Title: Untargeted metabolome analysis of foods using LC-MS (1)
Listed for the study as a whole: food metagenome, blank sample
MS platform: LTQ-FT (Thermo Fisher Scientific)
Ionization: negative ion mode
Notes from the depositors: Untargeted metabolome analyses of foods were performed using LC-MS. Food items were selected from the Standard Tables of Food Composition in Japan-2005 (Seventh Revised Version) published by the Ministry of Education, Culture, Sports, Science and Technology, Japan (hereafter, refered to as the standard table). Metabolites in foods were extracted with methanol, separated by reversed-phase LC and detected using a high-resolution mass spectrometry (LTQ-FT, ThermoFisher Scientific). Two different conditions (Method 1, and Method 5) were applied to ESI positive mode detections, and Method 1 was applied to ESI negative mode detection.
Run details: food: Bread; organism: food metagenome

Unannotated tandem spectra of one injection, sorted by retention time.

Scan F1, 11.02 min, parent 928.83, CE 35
384.88=8|453.05=24|520.36=64|656.72=33|724.79=100|792.43=99|860.50=39

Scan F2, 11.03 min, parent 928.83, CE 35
588.73=6|725.07=7|792.61=100|838.17=19|860.20=6

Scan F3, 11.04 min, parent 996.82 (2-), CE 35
384.70=5|452.87=11|520.74=20|588.53=79|656.69=35|724.57=95|792.53=75|860.42=100|861.12=4|890.98=7|928.51=84|930.52=4|962.59=28|1132.31=18|1200.38=5|1268.26=7|1336.31=3|1404.07=9|1472.23=6|1539.98=17|1607.80=11|1676.11=8|1744.03=22|1812.25=4|1879.99=5|1988.53=9

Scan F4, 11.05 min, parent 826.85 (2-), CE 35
383.38=7|384.85=15|452.89=12|520.70=9|588.64=19|622.75=15|646.97=13|656.71=31|658.66=8|664.93=8|690.63=21|724.71=18|758.71=92|780.76=33|792.52=18|860.52=23|928.46=22|996.65=31|1063.80=10|1064.49=43|1132.44=47|1199.72=10|1200.40=47|1268.33=83|1336.27=100|1404.10=63|1472.13=23|1540.50=26

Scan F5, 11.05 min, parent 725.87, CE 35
452.72=21|453.71=5|520.59=23|521.42=8|588.63=100|589.72=26|656.77=25|657.49=4|679.19=15

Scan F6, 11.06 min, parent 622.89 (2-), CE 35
485.09=7|486.06=4|486.91=12|554.73=100|575.87=9|576.94=11

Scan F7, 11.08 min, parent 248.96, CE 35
112.88=100|180.87=20

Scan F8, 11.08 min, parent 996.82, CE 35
316.99=4|384.93=7|452.38=11|520.60=4|588.76=23|656.56=8|697.16=3|724.49=66|791.96=3|792.70=49|838.58=3|860.50=100|928.44=40|962.72=20

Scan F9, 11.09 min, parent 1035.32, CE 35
384.73=41|592.78=31|925.45=54|963.05=74|966.84=100

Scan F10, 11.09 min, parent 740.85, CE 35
316.88=7|384.59=11|452.67=55|468.66=11|520.73=53|536.59=12|588.63=97|604.69=100|656.59=47|672.62=39

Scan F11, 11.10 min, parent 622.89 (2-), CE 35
486.83=6|554.79=100|576.80=4

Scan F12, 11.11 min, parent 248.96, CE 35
112.94=100|180.92=23

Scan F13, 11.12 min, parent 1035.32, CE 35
898.73=18|913.00=58|958.23=31|966.50=58|970.13=21|985.72=10|992.93=100|1011.98=47

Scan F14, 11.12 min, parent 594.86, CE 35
356.98=7|457.77=7|458.63=10|481.01=7|525.44=18|526.05=88|527.31=17|534.75=6|544.72=25|547.85=100|548.80=10|570.80=12|572.07=5

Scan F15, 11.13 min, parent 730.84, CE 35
329.15=15|399.37=29|405.18=15|406.39=32|407.10=5|442.45=7|521.38=7|540.79=8|551.12=11|579.12=6|594.72=100|609.10=11|611.03=7|644.78=20|660.65=14|662.69=37|680.06=16|685.05=43|713.12=14

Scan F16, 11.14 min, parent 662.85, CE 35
454.68=8|526.52=7|579.03=6|593.72=5|594.68=100|616.67=9|647.77=18

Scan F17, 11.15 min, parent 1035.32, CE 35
335.85=23|364.08=15|420.86=18|432.40=17|816.93=19|899.01=56|939.57=20|967.53=28|1000.76=100|1015.19=7

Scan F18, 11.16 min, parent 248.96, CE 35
112.85=100|180.94=23

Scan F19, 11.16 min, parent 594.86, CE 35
316.55=7|437.05=12|442.65=7|458.04=56|459.02=5|465.20=16|500.80=7|510.46=12|525.53=4|526.14=96|526.90=100|544.88=10|547.84=23|567.42=5

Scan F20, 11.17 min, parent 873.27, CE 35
547.40=5|568.70=4|668.73=9|686.96=6|720.75=13|734.65=7|736.57=32|737.19=4|758.72=10|763.19=6|779.22=5|786.76=13|788.88=5|798.66=4|801.12=4|804.15=6|804.75=100|826.70=17|832.77=6|838.64=10|839.73=4|850.22=15|855.44=7

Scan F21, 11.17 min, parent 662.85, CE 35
422.15=12|459.05=3|526.82=19|578.87=15|594.77=100|612.22=11|616.84=13

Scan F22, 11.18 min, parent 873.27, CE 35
568.76=4|584.54=5|668.45=15|713.30=3|720.58=7|736.54=41|775.61=8|788.38=24|804.61=100|805.64=9|839.14=10|849.10=10

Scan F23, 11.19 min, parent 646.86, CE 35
239.05=6|323.08=5|374.61=12|382.71=7|442.54=10|510.72=63|520.74=7|578.80=100|587.15=19|588.85=13|600.69=11|624.12=9

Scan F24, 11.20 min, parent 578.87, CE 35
306.90=22|316.84=5|374.89=12|442.68=100|452.71=6|510.68=75

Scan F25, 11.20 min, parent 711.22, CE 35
438.74=6|519.15=12|558.73=13|574.75=34|618.12=9|642.53=100|660.11=39|665.17=12

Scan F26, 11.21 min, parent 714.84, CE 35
442.92=15|510.64=18|520.80=3|578.62=70|588.73=23|619.53=6|630.95=4|646.55=100|654.82=4|656.53=5

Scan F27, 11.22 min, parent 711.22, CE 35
384.26=20|490.71=4|516.45=5|558.98=15|574.65=57|584.68=19|626.45=54|627.15=17|642.79=100|653.82=32|664.84=53|670.04=48|671.07=9|672.00=19

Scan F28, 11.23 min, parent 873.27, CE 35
584.74=4|600.64=26|608.76=5|610.77=12|668.66=15|676.65=6|678.77=3|720.46=8|736.53=94|744.41=7|745.80=4|746.65=9|771.48=5|788.54=9|804.43=100|805.11=3|815.00=6|826.86=4|838.46=27|854.40=5

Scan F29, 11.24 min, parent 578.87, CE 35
442.54=11|452.52=3|510.79=100

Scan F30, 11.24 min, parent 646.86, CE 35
323.10=6|374.82=11|381.20=3|442.78=4|510.65=38|520.86=10|525.09=15|527.18=7|578.64=100|588.99=4

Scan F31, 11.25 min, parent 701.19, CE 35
221.11=4|262.89=7|280.81=16|340.96=49|383.16=38|425.09=48|442.97=46|502.41=7|503.07=47|545.20=88|548.67=11|558.76=3|562.77=3|564.62=41|574.71=11|587.05=100|604.93=19|616.58=19|632.57=45|654.68=3|665.10=67

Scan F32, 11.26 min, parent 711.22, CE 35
463.12=46|558.68=7|574.58=62|578.48=29|584.79=11|593.22=53|594.37=30|626.72=45|642.84=100|643.57=8|650.33=46|652.69=17

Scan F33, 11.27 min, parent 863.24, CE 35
340.85=5|425.08=6|442.71=5|503.10=18|545.30=7|586.93=7|605.03=10|665.00=39|707.35=13|726.39=3|749.12=9|767.14=6|827.20=100

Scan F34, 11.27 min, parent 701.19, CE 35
221.10=9|281.00=18|340.89=39|341.99=17|383.16=33|384.16=12|425.00=37|426.11=21|442.95=36|444.06=13|502.98=30|504.09=29|545.20=67|546.26=36|547.35=12|550.64=14|566.66=63|574.77=10|576.63=35|586.45=14|587.11=49|588.21=41|605.35=12|618.67=25|634.63=100|665.21=45|666.28=41|667.32=12

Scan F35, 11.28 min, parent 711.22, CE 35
323.23=18|457.13=15|570.97=8|576.80=100|580.59=6|594.90=63|595.89=11|596.60=39|620.94=12|638.69=22|644.71=98|652.50=55|654.87=85|688.25=6|694.34=10

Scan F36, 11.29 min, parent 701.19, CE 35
221.02=5|280.93=13|340.93=42|383.26=30|425.02=44|442.36=7|443.03=28|480.66=3|502.85=39|545.22=100|564.64=22|572.62=11|574.65=21|587.19=85|605.16=10|616.62=4|632.49=22|654.83=3|665.08=57

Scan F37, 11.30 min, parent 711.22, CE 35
518.37=6|568.72=41|572.99=21|576.63=90|578.72=11|580.21=6|580.84=3|584.34=6|586.64=100|592.46=3|593.85=5|596.61=42|626.65=8|628.72=15|644.60=71|645.28=5|654.59=21|666.01=50|675.81=12|677.76=29|681.62=5|688.87=36

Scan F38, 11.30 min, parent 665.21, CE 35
221.15=20|383.42=14|407.10=6|465.60=7|467.12=13|485.09=41|490.88=3|503.22=29|528.69=18|538.26=8|542.39=3|546.62=8|548.67=100|562.79=16|570.53=9|580.88=26|587.53=4|590.86=12|596.62=95|604.90=16|606.71=59|607.42=4|619.11=13|628.76=19|630.89=5|647.38=3

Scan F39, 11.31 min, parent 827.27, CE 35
558.53=3|562.69=4|564.66=10|572.58=7|574.51=9|576.61=3|584.52=3|647.28=10|661.11=4|665.12=7|690.41=30|692.46=5|694.23=6|698.44=13|700.36=35|708.43=5|710.45=13|742.43=8|758.36=100|780.98=5|792.58=4

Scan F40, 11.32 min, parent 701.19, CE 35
281.05=12|340.94=55|341.92=13|383.20=35|384.31=8|425.08=41|426.03=15|442.83=31|444.10=16|502.88=44|503.96=29|545.22=85|546.33=43|547.27=16|560.69=11|566.64=64|570.66=11|574.60=19|576.54=100|584.54=8|587.05=80|588.18=46|589.09=8|618.59=21|634.55=49|665.11=44|666.24=71|667.34=12

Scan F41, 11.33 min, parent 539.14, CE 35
160.96=28|178.96=23|221.07=9|262.85=5|276.90=5|280.86=18|341.06=57|383.19=38|402.71=21|412.77=13|424.98=56|442.93=29|452.74=4|454.61=11|470.68=100|492.71=5|503.23=46

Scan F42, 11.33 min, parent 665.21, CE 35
250.76=13|305.17=34|341.43=29|383.18=25|418.88=26|485.22=32|503.78=45|518.60=5|525.87=9|528.68=49|538.81=6|546.70=16|548.77=100|590.79=20|596.51=56|604.76=42|606.69=41|619.35=21

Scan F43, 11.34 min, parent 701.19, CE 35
280.82=16|340.89=62|342.05=20|383.15=38|384.22=18|424.98=47|426.03=13|442.96=52|444.10=12|502.91=42|503.86=30|545.22=84|546.30=27|547.20=12|560.48=22|566.61=56|574.57=33|576.68=100|584.49=14|586.97=93|588.14=53|589.05=21|606.00=12|618.71=11|634.35=34|665.15=80|666.23=64|667.15=21

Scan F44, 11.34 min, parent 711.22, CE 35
568.59=78|576.57=100|584.68=54|586.62=29|594.51=59|596.29=36|597.02=18|620.45=15|638.12=8|644.72=86|652.83=6|654.80=63|668.79=18

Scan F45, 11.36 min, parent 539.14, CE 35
161.02=43|178.90=31|221.12=19|262.92=13|268.80=3|280.84=32|286.98=4|323.11=6|341.02=97|383.23=56|402.81=9|412.59=9|425.04=100|442.88=50|454.65=13|470.71=62|492.60=4|503.22=71

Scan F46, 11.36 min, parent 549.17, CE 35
221.06=3|266.87=4|396.69=3|406.60=7|412.56=9|422.86=11|430.56=10|432.89=12|464.68=18|480.61=35|488.71=26|490.73=100

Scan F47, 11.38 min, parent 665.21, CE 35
270.60=12|341.15=5|369.19=10|451.10=5|528.48=59|539.06=15|546.66=82|547.38=14|548.69=35|580.55=51|581.23=4|596.66=100|597.80=20|604.69=37|607.21=15|622.78=6

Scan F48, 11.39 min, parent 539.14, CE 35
161.02=60|178.98=31|221.07=15|262.82=12|272.94=3|280.91=22|341.02=77|383.18=59|402.68=3|412.66=5|424.45=11|425.13=100|442.84=37|454.74=10|470.78=33|503.23=72

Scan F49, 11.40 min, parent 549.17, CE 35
267.00=10|268.86=4|280.61=8|284.88=19|422.86=4|431.02=4|432.83=22|464.70=52|474.93=15|480.69=100|488.74=20|490.76=96|502.78=9|506.92=16|510.78=8|518.62=3

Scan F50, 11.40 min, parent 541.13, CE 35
161.00=70|178.93=35|221.07=17|263.04=7|280.91=21|340.36=9|341.00=73|342.00=17|343.09=7|383.24=58|384.14=9|385.22=5|404.57=10|406.65=4|414.79=10|424.99=100|426.03=27|427.17=7|442.94=43|443.99=7|445.03=5|456.67=15|466.57=3|472.68=49|503.20=67|504.33=22|505.20=16

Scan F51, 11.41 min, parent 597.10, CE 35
441.15=5|460.61=11|462.57=11|464.58=7|468.66=7|470.66=10|478.64=4|480.57=7|512.66=50|520.60=18|522.63=34|528.57=100|536.54=4|538.79=6|561.10=5
